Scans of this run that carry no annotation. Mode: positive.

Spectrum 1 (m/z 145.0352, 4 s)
s, over 25% | 84.960 / 122.019
m, 5 to 25% | 97.008 / 102.970 / 121.966

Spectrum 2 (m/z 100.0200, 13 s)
s, over 25% | 58.998 / 77.008 / 82.014
m, 5 to 25% | 59.999 / 83.014 / 95.019

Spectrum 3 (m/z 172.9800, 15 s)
s, over 25% | 84.960 / 132.903 / 162.994
m, 5 to 25% | 56.965 / 86.993 / 102.970 / 105.003 / 109.959 / 134.999 / 144.983 / 149.940 / 153.010 / 163.994 / 172.978

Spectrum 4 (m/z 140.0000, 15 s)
s, over 25% | 74.097 / 100.024 / 117.990 / 118.035 / 136.001
m, 5 to 25% | 56.965 / 58.954 / 82.014 / 98.897 / 99.980 / 114.089 / 116.972 / 140.004
w, up to 5% | 138.000

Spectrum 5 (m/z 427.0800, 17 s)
s, over 25% | 170.997 / 201.007 / 219.018 / 243.018 / 261.028 / 279.038 / 321.049
m, 5 to 25% | 84.960 / 98.975 / 158.996 / 177.008 / 182.996 / 189.007 / 273.029

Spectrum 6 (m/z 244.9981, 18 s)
s, over 25% | 84.960 / 208.955 / 220.981 / 221.982
m, 5 to 25% | 128.019 / 192.986 / 193.987 / 198.926 / 202.971 / 216.936 / 221.944 / 222.900 / 222.979 / 240.911

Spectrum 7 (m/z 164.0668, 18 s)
s, over 25% | 100.024 / 118.035
m, 5 to 25% | 82.014 / 90.903 / 101.025 / 117.990 / 123.040 / 136.001 / 141.970 / 145.009 / 149.008 / 149.940 / 150.007
w, up to 5% | 141.002

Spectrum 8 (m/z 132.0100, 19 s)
s, over 25% | 90.903 / 100.024 / 118.035
m, 5 to 25% | 58.954 / 61.011 / 72.937 / 77.009 / 82.014 / 87.026 / 90.948 / 101.025 / 113.964 / 114.040 / 117.990

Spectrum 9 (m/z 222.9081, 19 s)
s, over 25% | 84.960 / 102.022 / 180.982 / 181.978 / 198.993 / 199.989 / 208.955 / 212.923
m, 5 to 25% | 100.024 / 101.025 / 102.970 / 128.019 / 148.899 / 198.925

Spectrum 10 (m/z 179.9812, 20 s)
s, over 25% | 100.024 / 118.035 / 179.981
m, 5 to 25% | 82.014 / 101.025
w, up to 5% | 174.975

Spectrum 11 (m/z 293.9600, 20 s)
s, over 25% | 190.989
m, 5 to 25% | 84.960 / 191.990 / 214.005 / 242.951 / 265.966 / 270.945 / 274.905
w, up to 5% | 172.978 / 256.894

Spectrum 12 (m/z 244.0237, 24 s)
s, over 25% | 100.024 / 179.981 / 197.992
m, 5 to 25% | 82.014 / 118.035 / 180.982 / 202.997 / 221.008
w, up to 5% | 198.993

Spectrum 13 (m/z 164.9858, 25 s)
s, over 25% | 100.024 / 101.025 / 118.035 / 142.967
m, 5 to 25% | 82.014 / 102.022 / 119.036 / 122.961 / 123.955
w, up to 5% | 83.930 / 119.049 / 123.044

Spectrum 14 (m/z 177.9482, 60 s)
s, over 25% | 56.965 / 119.049 / 172.943
m, 5 to 25% | 55.935 / 58.066 / 91.055 / 135.946 / 146.961 / 154.933 / 155.976

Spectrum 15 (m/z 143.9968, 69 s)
s, over 25% | 84.960 / 120.024 / 121.966 / 122.019
m, 5 to 25% | 62.929 / 97.008 / 102.970 / 103.955 / 120.981

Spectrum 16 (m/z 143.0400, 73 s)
s, over 25% | 84.960 / 97.008 / 120.024
m, 5 to 25% | 78.997 / 102.013 / 102.970 / 120.981

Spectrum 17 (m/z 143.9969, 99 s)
s, over 25% | 84.960 / 120.024 / 122.019
m, 5 to 25% | 97.008 / 102.970 / 120.981 / 121.966

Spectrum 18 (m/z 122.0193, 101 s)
s, over 25% | 97.008 / 122.019
m, 5 to 25% | 62.929 / 84.960 / 100.024
w, up to 5% | 56.965 / 78.997 / 79.018 / 99.003 / 102.970 / 104.009 / 107.073 / 118.035 / 120.024

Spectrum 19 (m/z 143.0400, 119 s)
s, over 25% | 84.960 / 97.008 / 120.024
m, 5 to 25% | 78.997 / 102.013 / 102.970
w, up to 5% | 60.958 / 120.981

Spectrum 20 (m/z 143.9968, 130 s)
s, over 25% | 84.960 / 120.024 / 122.019
m, 5 to 25% | 62.929 / 78.997 / 97.008 / 102.970 / 120.981 / 121.966

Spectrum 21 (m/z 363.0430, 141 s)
s, over 25% | 335.048 / 353.059 / 363.043
m, 5 to 25% | 61.960 / 84.960 / 150.177 / 154.801 / 180.044 / 197.911 / 208.039 / 209.984 / 232.218 / 323.052 / 339.214

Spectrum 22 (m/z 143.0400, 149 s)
s, over 25% | 84.960 / 97.008 / 120.024
m, 5 to 25% | 78.997 / 102.013 / 102.970
w, up to 5% | 60.958

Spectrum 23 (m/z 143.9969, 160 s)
s, over 25% | 84.960 / 97.008 / 120.024 / 121.966 / 122.019
m, 5 to 25% | 60.958 / 62.930 / 78.997 / 79.018 / 88.023 / 102.013 / 102.970 / 120.981

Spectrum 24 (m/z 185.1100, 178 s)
s, over 25% | 84.960
m, 5 to 25% | 102.970 / 125.986 / 143.997 / 162.007

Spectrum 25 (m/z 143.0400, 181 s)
s, over 25% | 84.960 / 97.008 / 120.024
m, 5 to 25% | 60.958 / 78.997 / 79.018 / 88.023 / 102.013 / 102.970

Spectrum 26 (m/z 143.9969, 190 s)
s, over 25% | 84.960 / 97.008 / 120.024 / 121.966 / 122.019
m, 5 to 25% | 60.958 / 62.929 / 78.997 / 79.018 / 88.023 / 102.970 / 120.981
w, up to 5% | 102.013

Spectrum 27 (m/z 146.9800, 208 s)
s, over 25% | 123.965 / 124.015
m, 5 to 25% | 64.928 / 64.955 / 97.007 / 105.954 / 119.086 / 122.019 / 123.023 / 128.951 / 130.028

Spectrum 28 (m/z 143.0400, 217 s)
s, over 25% | 84.960 / 97.008 / 120.024
m, 5 to 25% | 60.958 / 78.997 / 79.018 / 88.023 / 102.013 / 102.970

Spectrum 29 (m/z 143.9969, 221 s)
s, over 25% | 79.018 / 84.960 / 97.008 / 120.024 / 121.966 / 122.019
m, 5 to 25% | 60.958 / 62.929 / 70.013 / 78.997 / 88.023 / 102.013 / 102.970
w, up to 5% | 56.965

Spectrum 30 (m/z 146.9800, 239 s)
s, over 25% | 123.964 / 124.015
m, 5 to 25% | 64.928 / 64.955 / 97.008 / 105.954 / 122.019 / 123.023 / 130.029

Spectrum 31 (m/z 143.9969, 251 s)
s, over 25% | 79.018 / 84.960 / 120.024 / 121.966 / 122.019
m, 5 to 25% | 60.958 / 62.929 / 70.013 / 88.023 / 97.008 / 102.970
w, up to 5% | 56.965 / 78.997

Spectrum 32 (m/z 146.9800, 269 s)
s, over 25% | 123.964 / 124.015
m, 5 to 25% | 64.928 / 105.954 / 122.019 / 123.023
w, up to 5% | 64.955

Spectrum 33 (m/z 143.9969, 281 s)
s, over 25% | 79.018 / 84.960 / 120.024 / 121.966 / 122.019
m, 5 to 25% | 56.965 / 60.958 / 62.929 / 70.013 / 88.023 / 97.008 / 102.970 / 103.955

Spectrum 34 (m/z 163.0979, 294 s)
s, over 25% | 100.024 / 118.035 / 139.982 / 140.030 / 163.098
m, 5 to 25% | 80.945 / 82.014 / 84.960 / 113.964 / 116.966 / 121.958 / 140.973
w, up to 5% | 121.064 / 123.080

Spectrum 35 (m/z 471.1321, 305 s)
s, over 25% | 98.975 / 143.002 / 161.012 / 185.012 / 471.135
m, 5 to 25% | 116.986 / 124.991 / 203.023 / 237.044 / 245.048 / 263.059 / 351.075 / 425.128 / 443.135

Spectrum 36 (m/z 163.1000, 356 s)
s, over 25% | 100.024 / 113.964 / 163.098
m, 5 to 25% | 72.937 / 82.014 / 116.966 / 118.035 / 121.957 / 122.071 / 131.974 / 139.982 / 140.030 / 140.972
w, up to 5% | 105.034

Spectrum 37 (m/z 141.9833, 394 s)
s, over 25% | 79.018 / 88.023 / 118.967
m, 5 to 25% | 56.965 / 58.961 / 59.931 / 60.958 / 70.013 / 72.937 / 75.100 / 90.948 / 113.964 / 120.023

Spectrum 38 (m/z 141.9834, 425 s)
s, over 25% | 79.018 / 88.023 / 118.967
m, 5 to 25% | 56.965 / 58.961 / 59.931 / 60.045 / 60.958 / 70.013 / 72.937 / 75.100 / 90.948 / 113.963

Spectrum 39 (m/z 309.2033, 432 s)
s, over 25% | 309.203
m, 5 to 25% | 52.987 / 66.078 / 75.987 / 301.881

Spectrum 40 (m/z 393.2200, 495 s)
s, over 25% | 309.149 / 329.177 / 347.189
m, 5 to 25% | 145.067 / 269.725 / 311.165 / 322.868 / 327.161
w, up to 5% | 55.935

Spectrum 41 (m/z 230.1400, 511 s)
s, over 25% | 230.142
m, 5 to 25% | 108.939 / 148.087

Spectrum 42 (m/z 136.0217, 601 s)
s, over 25% | 136.022
w, up to 5% | 54.034

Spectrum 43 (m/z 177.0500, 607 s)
s, over 25% | 107.049 / 149.060
m, 5 to 25% | 96.082 / 134.072 / 173.152

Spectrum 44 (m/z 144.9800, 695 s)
s, over 25% | 121.966
m, 5 to 25% | 62.929 / 103.956 / 144.982

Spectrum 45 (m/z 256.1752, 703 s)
s, over 25% | 172.088 / 174.065 / 174.078 / 198.103 / 214.109 / 215.093 / 215.132 / 228.126 / 229.109
m, 5 to 25% | 113.058 / 140.049 / 173.083 / 174.101 / 214.132

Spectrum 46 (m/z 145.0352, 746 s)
s, over 25% | 84.960 / 121.966 / 122.019
m, 5 to 25% | 62.929 / 97.008 / 102.970
w, up to 5% | 104.008

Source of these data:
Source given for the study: C57BL/6N
Acquired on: Q Exactive
Study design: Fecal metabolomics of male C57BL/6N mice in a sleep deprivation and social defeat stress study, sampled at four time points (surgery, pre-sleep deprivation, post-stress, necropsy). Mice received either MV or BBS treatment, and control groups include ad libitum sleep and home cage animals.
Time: post stress
Latitude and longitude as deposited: 42.06 N, 87.67 W
Material: drinking water
Extract: methanol-water (1:1)
Method: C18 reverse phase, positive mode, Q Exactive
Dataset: ONR Primary - Stool
Tags: sleep, GNPS, ONR, Stool, Metabolomics
MassIVE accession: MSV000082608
